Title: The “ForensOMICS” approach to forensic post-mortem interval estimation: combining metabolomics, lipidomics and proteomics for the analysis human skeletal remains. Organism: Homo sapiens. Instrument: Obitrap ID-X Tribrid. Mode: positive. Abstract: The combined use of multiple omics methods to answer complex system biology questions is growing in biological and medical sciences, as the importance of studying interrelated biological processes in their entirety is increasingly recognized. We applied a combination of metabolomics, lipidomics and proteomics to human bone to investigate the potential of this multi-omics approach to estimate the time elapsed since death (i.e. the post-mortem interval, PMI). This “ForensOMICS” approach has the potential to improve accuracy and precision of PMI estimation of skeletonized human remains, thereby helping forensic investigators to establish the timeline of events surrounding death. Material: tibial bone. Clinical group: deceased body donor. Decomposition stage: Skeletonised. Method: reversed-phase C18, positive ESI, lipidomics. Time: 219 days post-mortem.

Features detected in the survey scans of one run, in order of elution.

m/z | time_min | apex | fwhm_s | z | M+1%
627.103 | 11.26 | 2.0e5 | 3 | - | -
682.615 | 11.27 | 3.2e5 | 5 | 1 | 57
838.788 | 11.27 | 2.8e5 | 5 | - | -
866.818 | 11.27 | 2.5e5 | 4 | 1 | 53
894.755 | 11.28 | 3.8e5 | 5 | 1 | 38
864.803 | 11.28 | 2.8e5 | 8 | - | -
662.534 | 11.28 | 2.7e5 | 5 | - | -
892.746 | 11.28 | 2.4e5 | 6 | - | -
800.730 | 11.29 | 4.8e5 | 6 | 1 | 51
778.694 | 11.30 | 2.9e5 | 12 | - | -
463.344 | 11.31 | 2.0e5 | 10 | - | -
539.720 | 11.31 | 1.9e5 | 12 | - | -
807.728 | 11.32 | 2.0e5 | 11 | - | -
782.720 | 11.36 | 3.6e5 | 6 | 1 | 51
923.640 | 11.36 | 2.7e5 | 13 | - | -
656.457 | 11.36 | 2.2e5 | 8 | - | -
624.959 | 11.36 | 2.2e5 | 29 | - | -
994.753 | 11.36 | 2.0e5 | 3 | - | -
775.703 | 11.36 | 2.0e5 | 7 | - | -
910.127 | 11.36 | 1.9e5 | 6 | - | -
642.446 | 11.36 | 1.9e5 | 26 | - | -
804.710 | 11.36 | 1.9e5 | 16 | - | -
948.859 | 11.37 | 2.1e5 | 10 | - | -
671.636 | 11.38 | 4.3e5 | 5 | 1 | 53
873.735 | 11.38 | 4.2e5 | 6 | - | -
847.720 | 11.39 | 4.0e5 | 5 | - | -
716.693 | 11.39 | 3.9e5 | 5 | 1 | 52
869.702 | 11.40 | 5.2e5 | 5 | 1 | 52
848.723 | 11.40 | 3.5e5 | 5 | - | -
774.699 | 11.42 | 4.6e5 | 8 | - | -
696.577 | 11.42 | 4.3e5 | 5 | 1 | 63
754.694 | 11.42 | 2.1e5 | 19 | - | -
378.332 | 11.42 | 1.9e5 | 17 | - | -
761.687 | 11.43 | 7.4e5 | 10 | 1 | 35
786.699 | 11.43 | 7.3e5 | 6 | 1 | 60
757.673 | 11.43 | 5.7e5 | 5 | 1 | 64
1184.847 | 11.43 | 3.9e5 | 3 | - | -
863.693 | 11.43 | 3.6e5 | 4 | 1 | 50
738.736 | 11.43 | 2.9e5 | 4 | 1 | 62
677.625 | 11.43 | 2.9e5 | 6 | 1 | 54
814.730 | 11.43 | 2.8e5 | 8 | - | -
616.584 | 11.43 | 2.4e5 | 9 | - | -
924.644 | 11.43 | 2.2e5 | 16 | - | -
866.601 | 11.43 | 2.1e5 | 9 | - | -
885.675 | 11.44 | 4.9e5 | 5 | 1 | 81
767.697 | 11.45 | 4.2e5 | 7 | 1 | 60
740.678 | 11.45 | 2.8e5 | 6 | 1 | 43
686.647 | 11.47 | 3.6e5 | 4 | 1 | 52
866.782 | 11.47 | 2.4e5 | 6 | 1 | 69
920.822 | 11.48 | 9.6e5 | 10 | 1 | 60
820.739 | 11.48 | 9.4e5 | 12 | 1 | 50
892.795 | 11.48 | 8.7e5 | 3 | - | -
766.694 | 11.48 | 8.4e5 | 6 | - | -
794.724 | 11.48 | 7.5e5 | 7 | 1 | 50
918.814 | 11.48 | 6.7e5 | 6 | 1 | 58
651.610 | 11.48 | 6.5e5 | 3 | 1 | 48
946.846 | 11.48 | 6.2e5 | 5 | 1 | 65
714.678 | 11.48 | 5.6e5 | 5 | 1 | 43
894.810 | 11.48 | 4.0e5 | 5 | 1 | 49
736.605 | 11.48 | 2.8e5 | 5 | 1 | 55
765.639 | 11.48 | 2.6e5 | 10 | 1 | 71
669.620 | 11.48 | 2.3e5 | 6 | - | -
818.725 | 11.49 | 9.2e5 | 12 | - | -
788.714 | 11.49 | 8.0e5 | 11 | 1 | 48
846.755 | 11.49 | 6.7e5 | 14 | - | -
791.670 | 11.49 | 2.0e5 | 4 | - | -
756.703 | 11.50 | 2.0e5 | 6 | - | -
613.098 | 11.51 | 2.2e5 | 8 | - | -
823.681 | 11.51 | 2.1e5 | 10 | 1 | 53
719.579 | 11.54 | 6.4e5 | 6 | 1 | 55
536.405 | 11.54 | 2.5e5 | 10 | - | -
819.729 | 11.55 | 5.7e5 | 12 | - | -
892.782 | 11.55 | 5.4e5 | 2 | - | -
622.107 | 11.55 | 4.4e5 | 8 | - | -
369.353 | 11.55 | 3.8e5 | 7 | 1 | 34
934.788 | 11.55 | 3.7e5 | 5 | 1 | 74
568.403 | 11.55 | 3.7e5 | 7 | - | -
857.741 | 11.55 | 2.7e5 | 15 | 1 | 66
757.038 | 11.55 | 2.7e5 | 2 | - | -
749.542 | 11.55 | 1.9e5 | 9 | - | -
889.730 | 11.56 | 5.2e5 | 6 | 1 | 72
771.689 | 11.56 | 4.3e5 | 5 | 1 | 46
872.770 | 11.57 | 7.7e5 | 10 | - | -
826.709 | 11.57 | 2.5e5 | 5 | - | -
793.670 | 11.57 | 2.1e5 | 5 | - | -
834.679 | 11.59 | 1.8e5 | 4 | 1 | 75
780.710 | 11.60 | 6.8e5 | 8 | - | -
808.740 | 11.60 | 6.1e5 | 8 | 1 | 65
906.794 | 11.60 | 5.8e5 | 5 | 1 | 59
873.775 | 11.60 | 4.1e5 | 10 | - | -
712.663 | 11.60 | 2.3e5 | 5 | 1 | 67
855.738 | 11.60 | 2.2e5 | 8 | 1 | 82
678.437 | 11.60 | 2.2e5 | 4 | - | -
900.794 | 11.60 | 1.9e5 | 10 | - | -
841.720 | 11.65 | 2.7e5 | 4 | - | -
847.758 | 11.65 | 4.2e5 | 3 | - | -
781.713 | 11.65 | 4.0e5 | 8 | - | -
901.727 | 11.65 | 3.5e5 | 7 | 1 | 64
708.725 | 11.65 | 2.9e5 | 4 | 1 | 56
873.734 | 11.65 | 2.6e5 | 3 | 1 | 51
725.683 | 11.65 | 2.2e5 | 6 | - | -
752.751 | 11.66 | 6.1e5 | 4 | 1 | 45
800.563 | 11.66 | 4.6e5 | 3 | - | -
807.728 | 11.66 | 4.2e5 | 19 | - | -
936.802 | 11.66 | 3.8e5 | 3 | 1 | 57
668.985 | 11.66 | 2.9e5 | 3 | - | -
646.972 | 11.66 | 2.6e5 | 3 | - | -
680.808 | 11.66 | 2.4e5 | 7 | - | -
650.535 | 11.66 | 2.2e5 | 4 | - | -
510.035 | 11.66 | 2.1e5 | 15 | - | -
968.169 | 11.66 | 2.0e5 | 4 | - | -
875.710 | 11.66 | 2.0e5 | 10 | - | -
784.734 | 11.66 | 2.0e5 | 10 | 1 | 47
602.946 | 11.66 | 1.9e5 | 53 | - | -
519.713 | 11.66 | 1.8e5 | 14 | - | -
675.664 | 11.69 | 2.9e5 | 4 | 1 | 60
860.770 | 11.75 | 3.5e5 | 15 | - | -
952.818 | 11.75 | 3.4e5 | 5 | 1 | 60
835.759 | 11.75 | 2.8e5 | 20 | - | -
927.808 | 11.75 | 2.0e5 | 10 | - | -
700.629 | 11.76 | 7.8e5 | 13 | 1 | 47
806.725 | 11.76 | 7.4e5 | 18 | - | -
728.660 | 11.76 | 7.1e5 | 11 | - | -
901.627 | 11.76 | 6.6e5 | 10 | - | -
832.741 | 11.76 | 5.5e5 | 13 | 1 | 65
993.751 | 11.76 | 5.1e5 | 7 | 1 | 31
568.402 | 11.76 | 4.3e5 | 3 | 3 | 80
817.646 | 11.76 | 4.2e5 | 3 | - | -
642.480 | 11.76 | 3.8e5 | 3 | - | -
448.339 | 11.76 | 3.8e5 | 2 | - | -
1053.772 | 11.76 | 3.7e5 | 3 | - | -
793.067 | 11.76 | 3.7e5 | 9 | - | -
844.588 | 11.76 | 3.0e5 | 6 | - | -
665.799 | 11.76 | 2.9e5 | 10 | - | -
673.531 | 11.76 | 2.9e5 | 3 | - | -
598.087 | 11.76 | 2.9e5 | 8 | - | -
859.105 | 11.76 | 2.7e5 | 12 | - | -
409.374 | 11.76 | 2.7e5 | 7 | - | -
835.622 | 11.76 | 2.6e5 | 8 | - | -
686.507 | 11.76 | 2.6e5 | 6 | - | -
705.585 | 11.76 | 2.6e5 | 5 | - | -
642.446 | 11.76 | 2.5e5 | 3 | - | -
627.438 | 11.76 | 2.5e5 | 17 | - | -
924.644 | 11.76 | 2.4e5 | 3 | - | -
1038.781 | 11.76 | 2.3e5 | 9 | - | -
888.614 | 11.76 | 2.2e5 | 5 | - | -
583.746 | 11.76 | 2.2e5 | 9 | - | -
705.516 | 11.76 | 2.0e5 | 6 | - | -
423.389 | 11.76 | 2.0e5 | 8 | - | -
441.331 | 11.76 | 2.0e5 | 3 | - | -
683.603 | 11.76 | 1.8e5 | 10 | - | -
882.735 | 11.79 | 6.7e5 | 6 | 1 | 69
910.767 | 11.79 | 4.6e5 | 5 | 1 | 57
729.664 | 11.79 | 3.0e5 | 14 | 1 | 28
760.581 | 11.79 | 2.6e5 | 17 | - | -
539.720 | 11.80 | 1.8e5 | 6 | - | -
725.683 | 11.82 | 2.8e5 | 6 | - | -
858.755 | 11.84 | 2.7e5 | 14 | 1 | 70
804.782 | 11.84 | 2.0e5 | 6 | - | -
719.579 | 11.87 | 2.4e5 | 4 | - | -
782.725 | 11.89 | 9.6e5 | 7 | 1 | 69
810.756 | 11.89 | 7.6e5 | 7 | 1 | 57
696.577 | 11.89 | 5.8e5 | 9 | 1 | 61
563.739 | 11.89 | 3.4e5 | 14 | - | -
826.773 | 11.89 | 2.7e5 | 4 | - | -
802.652 | 11.89 | 2.5e5 | 4 | - | -
766.767 | 11.89 | 1.8e5 | 6 | 1 | 68
785.625 | 11.90 | 1.0e6 | 6 | 1 | 64
816.746 | 11.90 | 2.7e5 | 11 | 1 | 61
950.818 | 11.90 | 2.0e5 | 5 | 1 | 58
824.765 | 11.92 | 9.4e5 | 8 | 1 | 65
922.788 | 11.92 | 3.8e5 | 7 | 1 | 67
873.734 | 11.92 | 2.3e5 | 7 | - | -
487.362 | 11.94 | 2.3e5 | 11 | - | -
768.710 | 11.95 | 1.0e6 | 5 | 1 | 63
554.464 | 11.95 | 3.1e5 | 3 | - | -
524.454 | 11.95 | 2.7e5 | 3 | - | -
1138.925 | 11.95 | 2.6e5 | 4 | 1 | 76
735.025 | 11.95 | 2.3e5 | 7 | - | -
576.553 | 11.95 | 2.1e5 | 4 | - | -
825.696 | 11.95 | 6.3e5 | 8 | - | -
924.142 | 11.95 | 5.0e5 | 3 | - | -
602.568 | 11.95 | 4.6e5 | 7 | - | -
866.100 | 11.95 | 4.1e5 | 4 | 2 | 91
799.681 | 11.95 | 3.5e5 | 5 | 1 | 64
894.813 | 11.95 | 3.3e5 | 5 | - | -
921.694 | 11.95 | 3.3e5 | 3 | - | -
920.828 | 11.95 | 3.1e5 | 4 | 1 | 64
922.843 | 11.95 | 2.9e5 | 6 | 1 | 51
598.455 | 11.95 | 2.9e5 | 4 | - | -
637.117 | 11.95 | 2.8e5 | 17 | - | -
612.506 | 11.95 | 2.7e5 | 5 | - | -
514.424 | 11.95 | 2.6e5 | 12 | - | -
642.114 | 11.95 | 2.6e5 | 7 | - | -
948.859 | 11.95 | 2.5e5 | 5 | 1 | 75
511.441 | 11.95 | 2.3e5 | 4 | - | -
602.476 | 11.95 | 2.3e5 | 3 | - | -
508.459 | 11.95 | 2.1e5 | 8 | - | -
467.416 | 11.95 | 2.0e5 | 10 | - | -
485.358 | 11.95 | 1.9e5 | 10 | - | -
630.478 | 11.95 | 1.9e5 | 15 | - | -
644.615 | 11.97 | 2.0e5 | 6 | - | -
734.741 | 11.97 | 1.8e5 | 7 | - | -
788.715 | 11.98 | 5.9e5 | 10 | 1 | 61
826.701 | 11.98 | 3.6e5 | 9 | 1 | 39
603.571 | 11.98 | 2.0e5 | 7 | - | -
867.686 | 11.99 | 1.8e5 | 5 | - | -
851.712 | 12.00 | 6.9e5 | 7 | 1 | 64
679.641 | 12.00 | 3.0e5 | 6 | - | -
893.702 | 12.03 | 2.3e5 | 6 | - | -
666.133 | 12.03 | 2.3e5 | 21 | - | -
877.727 | 12.04 | 9.0e5 | 8 | 1 | 65
919.717 | 12.04 | 2.6e5 | 6 | - | -
914.817 | 12.04 | 1.8e5 | 7 | - | -
903.743 | 12.05 | 9.0e5 | 6 | - | -
905.750 | 12.05 | 1.8e5 | 6 | - | -
940.832 | 12.06 | 2.0e5 | 7 | 1 | 73
904.747 | 12.07 | 5.8e5 | 6 | - | -
929.830 | 12.07 | 3.2e5 | 5 | - | -
925.801 | 12.07 | 2.9e5 | 7 | - | -
369.353 | 12.07 | 2.4e5 | 5 | - | -
621.772 | 12.08 | 4.4e5 | 6 | - | -
732.602 | 12.08 | 1.8e5 | 5 | - | -
636.782 | 12.09 | 2.9e5 | 6 | - | -
725.683 | 12.10 | 6.2e5 | 6 | 1 | 73
813.696 | 12.10 | 2.7e5 | 10 | 1 | 51
864.745 | 12.10 | 1.8e5 | 6 | - | -
768.709 | 12.11 | 5.1e5 | 2 | - | -
852.796 | 12.11 | 2.4e5 | 2 | - | -
453.363 | 12.11 | 1.9e5 | 29 | - | -
572.935 | 12.11 | 1.9e5 | 44 | - | -
780.783 | 12.14 | 3.2e5 | 5 | 1 | 57
736.757 | 12.14 | 2.5e5 | 6 | 1 | 73
642.114 | 12.14 | 2.4e5 | 6 | - | -
948.784 | 12.14 | 2.4e5 | 3 | 1 | 55
539.051 | 12.18 | 3.4e5 | 10 | - | -
888.802 | 12.24 | 8.6e5 | 10 | 1 | 50
886.788 | 12.24 | 6.3e5 | 9 | 1 | 66
880.617 | 12.24 | 4.5e5 | 8 | - | -
954.838 | 12.24 | 2.7e5 | 11 | 1 | 45
1152.940 | 12.24 | 2.3e5 | 7 | 1 | 93
1108.915 | 12.24 | 2.2e5 | 7 | 1 | 76
487.363 | 12.24 | 2.1e5 | 14 | - | -
658.631 | 12.27 | 5.6e5 | 6 | 1 | 51
627.438 | 12.27 | 1.9e5 | 22 | - | -
666.469 | 12.27 | 1.8e5 | 31 | - | -
590.568 | 12.27 | 4.0e5 | 5 | 1 | 49
914.819 | 12.27 | 3.0e5 | 10 | 1 | 64
787.641 | 12.28 | 4.5e5 | 5 | 1 | 48
952.834 | 12.31 | 4.1e5 | 6 | 1 | 74
524.376 | 12.31 | 3.4e5 | 6 | - | -
968.169 | 12.31 | 2.5e5 | 6 | - | -
510.367 | 12.31 | 1.9e5 | 18 | - | -
924.804 | 12.32 | 7.7e5 | 6 | 1 | 72
920.807 | 12.34 | 8.7e5 | 5 | 1 | 67
873.734 | 12.34 | 6.2e5 | 9 | 1 | 60
919.790 | 12.35 | 3.8e5 | 6 | - | -
822.576 | 12.37 | 3.0e5 | 17 | - | -
651.792 | 12.37 | 2.2e5 | 4 | - | -
899.740 | 12.37 | 2.1e5 | 5 | - | -
750.772 | 12.37 | 2.1e5 | 4 | 1 | 57
857.741 | 12.37 | 1.8e5 | 4 | - | -
869.701 | 12.42 | 2.8e5 | 6 | 1 | 76
801.697 | 12.42 | 2.4e5 | 5 | 1 | 61
889.730 | 12.43 | 9.3e5 | 6 | 1 | 54
934.789 | 12.43 | 3.0e5 | 5 | - | -
519.713 | 12.43 | 2.3e5 | 8 | - | -
924.643 | 12.43 | 2.2e5 | 16 | - | -
536.405 | 12.43 | 2.1e5 | 5 | - | -
622.776 | 12.43 | 2.0e5 | 6 | - | -
705.515 | 12.43 | 2.0e5 | 4 | - | -
823.078 | 12.43 | 1.9e5 | 7 | - | -
935.791 | 12.46 | 2.4e5 | 6 | - | -
927.819 | 12.48 | 5.6e5 | 8 | - | -
895.717 | 12.48 | 4.0e5 | 8 | 1 | 66
942.849 | 12.48 | 2.8e5 | 7 | - | -
954.849 | 12.48 | 2.2e5 | 10 | - | -
921.733 | 12.50 | 2.6e5 | 7 | 1 | 75
943.853 | 12.51 | 2.1e5 | 7 | - | -
926.819 | 12.52 | 4.6e5 | 9 | - | -
921.863 | 12.52 | 2.9e5 | 6 | 1 | 29
1100.961 | 12.53 | 7.8e5 | 5 | 1 | 85
646.631 | 12.55 | 7.2e5 | 5 | 1 | 52
920.860 | 12.55 | 3.7e5 | 7 | - | -
964.872 | 12.55 | 2.4e5 | 6 | 1 | 71
892.828 | 12.57 | 1.0e6 | 6 | 1 | 62
811.760 | 12.57 | 8.3e5 | 11 | 1 | 26
841.727 | 12.59 | 2.6e5 | 12 | - | -
764.788 | 12.60 | 2.8e5 | 5 | 1 | 59
1036.027 | 12.60 | 1.9e5 | 5 | 1 | 92
630.599 | 12.62 | 2.4e5 | 6 | 1 | 49
539.051 | 12.63 | 4.0e5 | 7 | - | -
768.746 | 12.64 | 3.1e5 | 4 | 1 | 70
796.778 | 12.64 | 2.2e5 | 4 | 1 | 75
706.630 | 12.65 | 3.3e5 | 8 | 1 | 69
789.657 | 12.65 | 2.7e5 | 5 | 1 | 48
842.731 | 12.65 | 2.3e5 | 11 | - | -
889.729 | 12.66 | 8.2e5 | 6 | 1 | 72
934.788 | 12.66 | 5.7e5 | 6 | 1 | 57
917.838 | 12.66 | 4.7e5 | 8 | - | -
867.743 | 12.66 | 3.5e5 | 8 | 1 | 61
873.734 | 12.66 | 3.2e5 | 8 | 1 | 64
870.714 | 12.66 | 2.6e5 | 4 | 1 | 66
806.683 | 12.67 | 2.3e5 | 4 | - | -
893.758 | 12.69 | 2.2e5 | 6 | - | -
916.834 | 12.70 | 7.9e5 | 9 | - | -
524.710 | 12.70 | 2.7e5 | 7 | - | -
914.819 | 12.71 | 2.5e5 | 6 | 1 | 55
918.842 | 12.71 | 2.2e5 | 8 | - | -
904.796 | 12.74 | 1.9e5 | 4 | - | -
965.721 | 12.75 | 2.8e5 | 7 | - | -
919.788 | 12.76 | 4.4e5 | 6 | - | -
913.706 | 12.76 | 1.9e5 | 6 | - | -
498.402 | 12.76 | 1.9e5 | 43 | - | -
447.385 | 12.76 | 1.9e5 | 5 | - | -
933.801 | 12.76 | 1.8e5 | 5 | - | -
883.765 | 12.88 | 6.9e5 | 7 | - | -
788.787 | 12.88 | 3.0e5 | 5 | - | -
924.752 | 12.88 | 2.4e5 | 5 | - | -
577.521 | 12.89 | 1.9e5 | 4 | - | -
827.782 | 12.90 | 2.1e5 | 4 | - | -
829.727 | 12.90 | 3.3e5 | 7 | 1 | 67
909.781 | 12.91 | 4.5e5 | 8 | - | -
923.748 | 12.91 | 3.7e5 | 7 | - | -
928.834 | 12.92 | 7.6e5 | 9 | - | -
929.835 | 12.92 | 7.3e5 | 9 | - | -
944.864 | 12.92 | 4.7e5 | 7 | 1 | 64
618.599 | 12.92 | 3.5e5 | 6 | 1 | 43
871.717 | 12.92 | 2.6e5 | 5 | - | -
885.855 | 12.96 | 2.0e5 | 4 | 1 | 65
666.620 | 12.97 | 2.9e5 | 4 | 1 | 56
720.646 | 12.97 | 2.7e5 | 8 | 1 | 73
680.808 | 12.97 | 2.0e5 | 12 | - | -
694.630 | 12.98 | 4.6e5 | 4 | 1 | 40
369.353 | 12.98 | 2.7e5 | 3 | - | -
808.777 | 12.98 | 2.3e5 | 5 | 1 | 49
956.865 | 12.98 | 2.1e5 | 11 | - | -
782.762 | 12.98 | 1.9e5 | 4 | 1 | 66
835.622 | 12.98 | 1.9e5 | 19 | - | -
872.728 | 13.01 | 3.2e5 | 6 | 1 | 82
791.672 | 13.03 | 6.1e5 | 6 | 1 | 74
920.858 | 13.03 | 4.1e5 | 11 | - | -
868.825 | 13.03 | 2.0e5 | 9 | - | -
869.759 | 13.04 | 3.5e5 | 10 | 1 | 59
895.774 | 13.04 | 3.1e5 | 11 | 1 | 63
549.063 | 13.04 | 2.9e5 | 8 | - | -
840.794 | 13.04 | 2.6e5 | 11 | - | -
894.841 | 13.06 | 3.4e5 | 14 | - | -
778.766 | 13.07 | 2.1e5 | 9 | - | -
651.792 | 13.07 | 1.8e5 | 3 | - | -
919.854 | 13.11 | 8.1e5 | 12 | - | -
916.835 | 13.11 | 4.5e5 | 13 | 1 | 75
988.923 | 13.17 | 4.2e5 | 5 | 1 | 62
960.892 | 13.18 | 7.9e5 | 6 | 1 | 78
944.865 | 13.19 | 2.6e5 | 13 | 1 | 74
470.854 | 13.21 | 1.9e5 | 13 | - | -
674.662 | 13.22 | 2.9e5 | 6 | 1 | 64
632.615 | 13.24 | 4.4e5 | 5 | 1 | 47
708.646 | 13.25 | 3.0e5 | 6 | 1 | 46
968.169 | 13.25 | 2.0e5 | 11 | - | -
812.715 | 13.27 | 2.0e5 | 4 | 1 | 60
764.751 | 13.27 | 1.9e5 | 5 | 1 | 54
766.767 | 13.29 | 3.2e5 | 7 | 1 | 66
816.819 | 13.32 | 5.8e5 | 9 | 1 | 66
842.834 | 13.32 | 3.9e5 | 9 | 1 | 74
959.885 | 13.34 | 2.7e5 | 9 | - | -
790.804 | 13.38 | 3.4e5 | 5 | 1 | 51
899.749 | 13.38 | 2.8e5 | 6 | 1 | 61
925.764 | 13.38 | 2.3e5 | 5 | 1 | 77
806.798 | 13.38 | 2.3e5 | 11 | 1 | 59
1055.903 | 13.38 | 2.2e5 | 5 | - | -
939.780 | 13.38 | 2.2e5 | 5 | - | -
958.881 | 13.38 | 4.7e5 | 8 | - | -
1046.914 | 13.38 | 4.5e5 | 4 | 1 | 79
857.757 | 13.38 | 4.3e5 | 5 | 1 | 61
946.880 | 13.38 | 3.8e5 | 5 | 1 | 61
823.078 | 13.38 | 1.9e5 | 5 | - | -
1022.013 | 13.39 | 2.8e5 | 5 | - | -
1043.994 | 13.40 | 5.2e5 | 5 | 1 | 62
1039.038 | 13.40 | 3.2e5 | 5 | 1 | 96
1023.016 | 13.40 | 2.9e5 | 4 | - | -
938.777 | 13.40 | 2.2e5 | 5 | - | -
1067.069 | 13.40 | 2.1e5 | 4 | 1 | 79
495.025 | 13.42 | 2.3e5 | 4 | - | -
828.725 | 13.43 | 2.0e5 | 8 | - | -
754.768 | 13.49 | 5.4e5 | 5 | 1 | 53
918.850 | 13.49 | 5.4e5 | 14 | 1 | 72
782.797 | 13.49 | 2.0e5 | 5 | 1 | 53
920.864 | 13.49 | 8.3e5 | 5 | 1 | 54
1036.028 | 13.49 | 2.0e5 | 3 | 1 | 60
866.818 | 13.51 | 1.0e6 | 11 | 1 | 57
830.834 | 13.51 | 2.2e5 | 8 | 1 | 68
369.353 | 13.52 | 1.9e5 | 6 | - | -
876.802 | 13.54 | 7.9e5 | 5 | - | -
902.818 | 13.54 | 6.5e5 | 2 | - | -
944.866 | 13.58 | 2.0e5 | 7 | 1 | 61
722.661 | 13.59 | 2.0e5 | 8 | - | -
868.825 | 13.62 | 2.2e5 | 5 | - | -
804.608 | 13.64 | 1.0e6 | 2 | - | -
771.055 | 13.64 | 9.8e5 | 2 | - | -
